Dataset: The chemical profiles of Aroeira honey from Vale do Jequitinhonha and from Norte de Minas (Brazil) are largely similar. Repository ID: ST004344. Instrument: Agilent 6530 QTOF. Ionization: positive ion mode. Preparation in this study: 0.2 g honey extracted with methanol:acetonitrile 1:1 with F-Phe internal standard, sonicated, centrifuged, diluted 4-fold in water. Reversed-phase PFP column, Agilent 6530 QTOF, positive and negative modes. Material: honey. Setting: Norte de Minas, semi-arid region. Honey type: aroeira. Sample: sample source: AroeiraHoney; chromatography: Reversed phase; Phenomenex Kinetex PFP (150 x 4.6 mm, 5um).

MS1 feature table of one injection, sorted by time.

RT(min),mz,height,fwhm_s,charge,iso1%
9.49,269.129,3.6e3,4,-,-
9.49,185.108,2.1e3,5,-,-
9.49,303.133,1.4e3,7,-,-
9.49,104.108,1.3e3,4,-,-
9.49,257.133,1.3e3,3,-,-
9.49,166.086,1.2e3,4,-,-
9.49,207.032,1.2e3,28,-,-
9.49,243.941,1.0e3,25,-,-
9.50,305.156,1.7e3,16,-,-
9.50,127.073,1.5e3,13,-,-
9.51,267.120,2.1e3,5,-,-
9.52,207.139,1.5e3,4,-,-
9.52,411.152,1.2e3,5,-,-
9.52,134.941,1.0e3,5,-,-
9.53,407.189,2.5e3,4,1,25
9.53,123.081,1.2e3,13,-,-
9.53,425.159,1.2e3,4,-,-
9.53,149.097,1.1e3,6,-,-
9.54,158.060,2.2e3,6,-,-
9.54,311.113,1.9e3,4,-,-
9.54,148.039,1.5e3,8,-,-
9.54,463.179,1.0e3,5,-,-
9.54,188.070,3.6e3,4,-,-
9.54,128.951,3.0e3,27,-,-
9.54,373.156,1.2e3,4,-,-
9.54,216.126,1.2e3,29,-,-
9.54,127.041,1.2e3,8,-,-
9.54,275.115,9.8e2,5,-,-
9.55,337.090,2.9e3,7,-,-
9.55,128.071,2.3e3,5,-,-
9.55,149.057,1.5e3,5,-,-
9.55,307.077,1.1e3,8,-,-
9.55,234.149,1.1e3,25,-,-
9.55,245.131,1.0e3,4,-,-
9.56,347.123,2.5e3,37,-,-
9.56,105.035,1.5e3,13,-,-
9.56,239.084,1.1e3,8,-,-
9.56,216.122,1.0e3,4,-,-
9.57,217.102,1.4e3,5,-,-
9.58,179.071,1.3e3,10,-,-
9.58,243.114,1.2e3,6,-,-
9.59,152.072,4.3e3,4,-,-
9.59,473.192,4.3e3,10,1,35
9.59,109.066,4.1e3,4,-,-
9.59,120.045,2.9e3,5,-,-
9.59,313.174,1.0e3,3,-,-
9.60,152.070,3.9e3,6,-,-
9.60,136.075,2.5e3,4,-,-
9.60,162.055,2.5e3,6,-,-
9.60,315.158,1.6e3,4,-,-
9.60,313.119,1.3e3,5,-,-
9.60,943.987,1.2e3,3,-,-
9.60,217.106,1.2e3,13,-,-
9.60,116.050,3.0e3,5,-,-
9.60,329.173,2.1e3,11,-,-
9.60,136.077,1.9e3,5,-,-
9.60,371.169,1.7e3,5,-,-
9.60,273.184,1.4e3,12,-,-
9.60,273.125,1.3e3,4,-,-
9.60,389.177,1.2e3,12,-,-
9.61,172.039,2.4e3,6,-,-
9.61,265.132,1.2e3,3,-,-
9.61,167.034,1.2e3,35,-,-
9.61,152.903,1.0e3,43,-,-
9.62,159.091,1.7e3,6,-,-
9.62,279.159,1.6e3,67,-,-
9.62,261.128,1.5e3,26,-,-
9.62,209.078,1.4e3,5,-,-
9.62,348.131,1.3e3,3,-,-
9.63,394.142,2.7e3,3,-,-
9.63,123.081,2.4e3,9,-,-
9.63,195.089,1.8e3,4,-,-
9.63,194.119,1.1e3,18,-,-
9.64,319.172,2.9e3,5,1,25
9.64,173.108,2.4e3,4,-,-
9.64,260.093,2.3e3,5,-,-
9.64,303.138,2.3e3,13,-,-
9.64,360.134,2.0e3,3,-,-
9.64,118.066,9.8e2,8,-,-
9.65,361.130,1.7e3,6,-,-
9.65,116.930,1.3e3,14,-,-
9.65,230.012,1.1e3,4,-,-
9.65,249.109,9.9e2,6,-,-
9.65,128.049,1.4e3,5,-,-
9.65,152.981,1.3e3,3,-,-
9.65,293.100,1.1e3,5,-,-
9.65,223.062,9.8e2,9,-,-
9.66,111.044,1.2e3,14,-,-
9.66,369.148,1.2e3,5,-,-
9.67,289.162,4.4e3,8,-,-
9.67,214.181,1.5e3,6,-,-
9.67,350.111,1.2e3,4,-,-
9.67,345.151,1.2e3,4,-,-
9.68,158.096,1.1e3,10,-,-
9.69,136.931,4.5e3,131,-,-
9.69,120.081,3.0e3,5,-,-
9.69,276.180,1.8e3,3,-,-
9.69,365.108,1.1e3,6,-,-
9.69,245.131,1.0e3,5,-,-
9.69,217.104,1.0e3,8,-,-
9.70,161.066,1.7e3,6,-,-
9.70,166.085,1.4e3,5,-,-
9.70,289.124,1.1e3,20,-,-
9.70,402.144,1.1e3,9,-,-
9.70,171.091,3.8e3,5,-,-
9.70,315.157,1.6e3,4,-,-
9.70,182.077,1.1e3,3,-,-
9.70,265.138,1.0e3,4,-,-
9.71,367.132,1.6e3,6,-,-
9.71,126.092,1.4e3,4,-,-
9.71,126.968,1.3e3,55,-,-
9.72,267.114,4.3e3,10,-,-
9.72,195.064,2.5e3,5,-,-
9.72,314.104,1.3e3,3,-,-
9.73,137.096,1.1e3,7,-,-
9.74,263.119,1.6e3,5,-,-
9.74,186.149,1.5e3,15,-,-
9.75,201.123,1.7e3,9,-,-
9.75,215.126,1.6e3,26,-,-
9.75,265.024,1.6e3,25,-,-
9.76,209.115,2.8e3,6,-,-
9.76,123.044,2.1e3,4,-,-
9.76,211.131,2.0e3,7,-,-
9.76,255.107,1.1e3,6,-,-
9.76,134.892,1.0e3,19,-,-
9.77,121.030,2.5e3,10,-,-
9.77,345.149,1.7e3,5,-,-
9.77,123.117,1.3e3,16,-,-
9.77,363.197,1.2e3,9,-,-
9.77,245.081,1.2e3,8,-,-
9.77,371.120,9.9e2,7,-,-
9.78,315.155,2.1e3,10,-,-
9.78,149.059,1.9e3,10,-,-
9.78,329.170,1.9e3,6,-,-
9.78,303.140,1.8e3,11,-,-
9.78,265.143,1.5e3,3,-,-
9.78,357.150,1.0e3,5,-,-
9.78,151.111,9.8e2,10,-,-
9.79,253.104,3.6e3,4,-,-
9.79,127.074,1.1e3,19,-,-
9.79,349.137,1.1e3,9,-,-
9.80,141.958,1.3e3,10,-,-
9.80,341.265,1.1e3,15,-,-
9.81,284.111,3.1e3,33,1,21
9.81,171.055,2.2e3,5,-,-
9.81,161.061,2.0e3,8,-,-
9.81,533.221,1.7e3,4,-,-
9.81,273.183,1.1e3,5,-,-
9.81,331.128,3.2e3,15,1,27
9.81,171.057,2.1e3,4,-,-
9.81,261.125,1.5e3,4,-,-
9.81,167.068,1.3e3,9,-,-
9.81,388.130,1.2e3,20,-,-
9.81,212.121,1.2e3,8,-,-
9.81,325.271,1.0e3,18,-,-
9.81,223.066,9.9e2,3,-,-
9.81,275.097,9.8e2,5,-,-
9.82,432.281,2.2e3,5,-,-
9.82,225.106,1.9e3,6,-,-
9.82,121.100,1.5e3,12,-,-
9.82,111.080,1.1e3,7,-,-
9.82,124.989,1.1e3,5,-,-
9.82,313.176,1.0e3,4,-,-
9.82,433.141,1.0e3,4,-,-
9.82,217.108,1.0e3,7,-,-
9.83,195.091,3.9e3,5,-,-
9.83,160.076,3.4e3,6,-,-
9.83,415.254,2.3e3,4,-,-
9.83,367.075,2.3e3,6,-,-
9.83,293.102,1.4e3,3,-,-
9.84,347.083,2.7e3,22,-,-
9.84,309.159,2.0e3,4,1,35
9.84,229.097,1.9e3,4,-,-
9.84,382.147,1.2e3,12,-,-
9.85,120.955,1.0e3,7,-,-
9.86,109.029,1.3e3,14,-,-
9.87,324.134,3.2e3,4,1,32
9.87,239.084,1.1e3,9,-,-
9.87,305.154,1.0e3,4,-,-
9.87,116.931,1.6e3,10,-,-
9.87,116.106,1.3e3,10,-,-
9.87,357.151,9.8e2,5,-,-
9.88,273.123,3.2e3,5,-,-
9.88,201.125,1.4e3,6,-,-
9.88,293.132,1.3e3,3,-,-
9.88,353.158,1.2e3,7,-,-
9.89,128.070,1.9e3,5,-,-
9.89,227.119,1.8e3,5,-,-
9.89,264.120,1.4e3,4,-,-
9.90,161.069,2.7e3,4,-,-
9.90,451.215,1.9e3,4,-,-
9.90,374.147,1.4e3,3,-,-
9.90,133.064,1.1e3,18,-,-
9.91,361.114,1.8e3,10,-,-
9.91,109.067,1.3e3,12,-,-
9.91,383.096,1.3e3,3,-,-
9.91,336.105,1.0e3,8,-,-
9.91,133.101,9.9e2,10,-,-
9.92,513.158,3.5e3,4,1,27
9.92,204.140,1.1e3,3,-,-
9.92,153.137,1.0e3,19,-,-
9.92,335.104,1.5e3,5,-,-
9.92,217.103,1.4e3,8,-,-
9.92,251.088,1.3e3,6,-,-
9.93,167.106,2.2e3,6,-,-
9.93,145.100,1.8e3,5,-,-
9.93,119.085,1.0e3,6,-,-
9.94,163.113,1.8e3,7,-,-
9.94,372.224,1.0e3,5,-,-
9.95,191.106,3.9e3,5,-,-
9.95,307.113,2.5e3,6,-,-
9.95,172.039,1.6e3,5,-,-
9.95,352.105,1.6e3,4,-,-
9.95,170.998,1.3e3,3,-,-
9.95,144.043,1.2e3,11,-,-
9.95,223.064,1.2e3,6,-,-
9.95,132.082,1.2e3,10,-,-
9.96,135.044,4.0e3,11,-,-
9.96,308.115,2.0e3,6,-,-
9.96,183.101,1.5e3,6,-,-
9.96,414.271,1.5e3,6,-,-
9.96,107.049,1.3e3,7,-,-
9.96,170.117,1.2e3,10,-,-
9.96,216.124,1.1e3,3,-,-
9.96,135.080,1.1e3,16,-,-
9.96,355.196,9.8e2,5,-,-
9.96,104.106,9.8e2,11,-,-
9.97,149.057,2.0e3,5,-,-
9.97,153.054,1.6e3,6,-,-
9.97,261.128,1.4e3,10,-,-
9.97,204.889,1.1e3,12,-,-
9.97,350.113,1.1e3,5,-,-
9.97,125.060,1.0e3,11,-,-
9.97,924.017,9.8e2,7,-,-
9.97,304.176,3.5e3,4,-,-
9.97,352.213,3.0e3,5,1,30
9.97,121.100,2.5e3,7,-,-
9.97,244.941,1.9e3,28,-,-
9.97,116.071,1.1e3,4,-,-
9.97,135.116,1.0e3,6,-,-
9.97,178.087,1.0e3,4,-,-
9.97,221.118,1.0e3,9,-,-
9.97,124.040,1.0e3,16,-,-
9.98,267.113,1.8e3,7,-,-
9.98,297.096,1.5e3,6,-,-
9.98,265.022,1.5e3,12,-,-
9.99,352.209,2.1e3,6,-,-
10.00,142.122,2.9e3,6,-,-
10.00,145.177,1.4e3,4,-,-
10.00,259.149,1.0e3,4,-,-
10.01,391.158,1.4e3,4,-,-
10.01,289.161,1.1e3,9,-,-
10.02,307.147,4.1e3,4,-,-
10.02,159.067,2.6e3,4,-,-
10.02,226.142,2.0e3,7,-,-
10.02,194.116,1.7e3,8,-,-
10.02,137.964,1.4e3,35,-,-
10.02,105.034,1.1e3,19,-,-
10.02,158.095,1.0e3,9,-,-
10.03,111.088,1.5e3,12,-,-
10.03,330.132,1.3e3,6,-,-
10.03,166.958,9.8e2,5,-,-
10.03,109.102,4.6e3,6,-,-
10.03,384.154,1.9e3,5,-,-
10.03,136.112,1.3e3,44,-,-
10.03,176.069,1.0e3,6,-,-
10.03,126.950,1.0e3,13,-,-
10.04,232.132,3.1e3,144,-,-
10.04,349.099,2.3e3,24,-,-
10.04,399.150,1.4e3,4,-,-
10.04,127.073,1.3e3,12,-,-
10.04,167.033,1.2e3,25,-,-
10.04,131.068,1.1e3,14,-,-
10.05,112.955,1.9e3,23,-,-
10.05,308.147,1.4e3,5,-,-
10.06,373.038,1.2e3,3,-,-
10.06,110.073,1.1e3,11,-,-
10.07,393.106,1.6e3,3,-,-
10.07,151.074,1.3e3,6,-,-
10.07,230.078,1.1e3,10,-,-
10.08,127.038,1.8e3,10,-,-
10.08,265.024,1.6e3,29,-,-
10.08,147.044,1.2e3,3,-,-
10.08,303.143,1.2e3,11,-,-
10.09,179.069,3.6e3,7,-,-
10.09,255.106,3.1e3,4,-,-
10.09,155.033,2.4e3,4,-,-
10.09,170.996,1.4e3,6,-,-
10.09,123.080,1.3e3,14,-,-
10.09,287.057,1.2e3,3,-,-
10.10,367.128,3.2e3,5,-,-
10.10,363.199,2.6e3,5,-,-
10.10,151.112,2.0e3,5,-,-
10.10,259.152,1.2e3,9,-,-
10.10,169.122,9.9e2,5,-,-
10.11,255.110,2.0e3,5,-,-
10.11,122.966,1.1e3,7,-,-
10.12,362.195,2.0e3,4,-,-
10.12,176.070,2.0e3,6,-,-
10.12,245.079,1.9e3,5,-,-
10.12,321.126,1.4e3,5,-,-
10.12,341.214,1.3e3,6,-,-
10.12,349.182,1.2e3,6,-,-
10.12,184.007,9.9e2,5,-,-
10.13,297.240,2.6e3,11,1,20
10.13,136.076,2.4e3,5,-,-
10.13,315.155,2.2e3,14,-,-
10.13,343.131,1.7e3,6,-,-
10.13,189.045,1.5e3,5,-,-
10.13,429.033,1.3e3,4,-,-
10.14,206.082,4.0e3,4,-,-
10.14,150.092,4.0e3,5,-,-
10.14,132.044,3.8e3,6,-,-
10.14,294.129,3.1e3,6,-,-
10.14,423.087,2.6e3,4,1,44
10.14,367.077,2.6e3,7,-,-
10.14,133.064,2.5e3,6,-,-
10.14,231.077,2.5e3,5,-,-
10.14,121.029,2.3e3,8,-,-
10.14,329.173,2.2e3,16,-,-
10.14,377.088,1.6e3,3,-,-
10.14,413.063,1.6e3,5,-,-
10.14,160.075,1.4e3,5,-,-
10.14,341.264,1.3e3,14,-,-
10.14,192.065,1.2e3,4,-,-
10.14,185.069,1.1e3,5,-,-
10.14,107.049,1.0e3,6,-,-
10.14,147.064,9.9e2,4,-,-
10.14,148.076,3.4e3,6,-,-
10.14,135.081,1.6e3,6,-,-
10.14,254.115,1.2e3,4,-,-
10.15,300.121,2.2e3,4,-,-
10.15,363.116,2.0e3,7,-,-
10.15,333.186,1.9e3,16,-,-
10.15,283.111,1.5e3,4,-,-
10.15,232.031,1.2e3,4,-,-
10.15,211.086,1.1e3,3,-,-
10.16,314.129,3.0e3,4,-,-
10.16,476.305,2.7e3,3,-,-
10.16,425.171,1.6e3,5,-,-
10.16,103.054,1.3e3,6,-,-
10.16,188.038,1.0e3,5,-,-
10.17,459.281,2.3e3,4,-,-
10.17,308.111,1.7e3,18,-,-
10.18,227.110,2.8e3,7,1,25
10.18,333.150,1.8e3,7,-,-
10.18,137.059,1.5e3,13,-,-
10.18,188.073,1.1e3,4,-,-
10.18,307.111,1.1e3,5,-,-
10.18,105.034,1.1e3,6,-,-
10.18,216.124,1.0e3,7,-,-
10.19,162.092,2.5e3,8,-,-
10.19,943.991,1.6e3,14,-,-
10.19,317.152,1.1e3,3,-,-
10.19,200.107,1.1e3,2,-,-
10.19,112.076,1.0e3,5,-,-
10.19,299.159,1.0e3,6,-,-
10.19,393.297,2.2e3,96,-,-
10.19,111.088,1.1e3,5,-,-
10.19,307.109,1.0e3,29,-,-
10.19,201.123,1.0e3,20,-,-
10.19,134.942,1.0e3,13,-,-
10.19,162.113,9.9e2,24,-,-
10.20,455.181,3.5e3,3,1,37
10.20,180.101,2.8e3,5,-,-
10.20,211.028,1.8e3,4,-,-
10.20,195.056,1.2e3,3,-,-
10.20,303.144,1.2e3,16,-,-
10.20,309.119,1.2e3,9,-,-
10.20,111.092,1.2e3,7,-,-
10.20,283.108,1.1e3,9,-,-
10.20,167.062,1.1e3,8,-,-
10.20,229.101,9.8e2,11,-,-
10.21,309.160,4.5e3,4,1,21
10.21,134.060,2.2e3,7,-,-
10.21,387.145,1.3e3,6,-,-
10.21,262.110,1.2e3,15,-,-
10.21,159.011,1.1e3,4,-,-
10.22,213.071,2.1e3,4,-,-
10.22,353.153,1.8e3,7,-,-
10.22,313.176,1.1e3,9,-,-
10.23,317.118,1.7e3,4,-,-
10.23,274.105,1.6e3,7,-,-
10.23,158.154,1.2e3,20,-,-
10.23,325.270,1.2e3,16,-,-
10.23,273.185,1.2e3,14,-,-
10.23,433.138,1.1e3,4,-,-
10.24,495.241,1.8e3,3,-,-
10.24,455.186,1.8e3,3,-,-
10.24,259.151,1.5e3,8,-,-
10.24,321.093,1.1e3,4,-,-
10.24,249.145,1.5e3,4,-,-
10.24,283.105,1.4e3,4,-,-
10.24,181.085,1.1e3,7,-,-
10.25,353.305,1.2e3,8,-,-
10.25,151.113,1.1e3,6,-,-
10.25,382.146,1.0e3,4,-,-
10.26,420.155,3.5e3,5,1,40
10.26,241.099,1.2e3,4,-,-
10.27,141.126,2.7e3,5,-,-
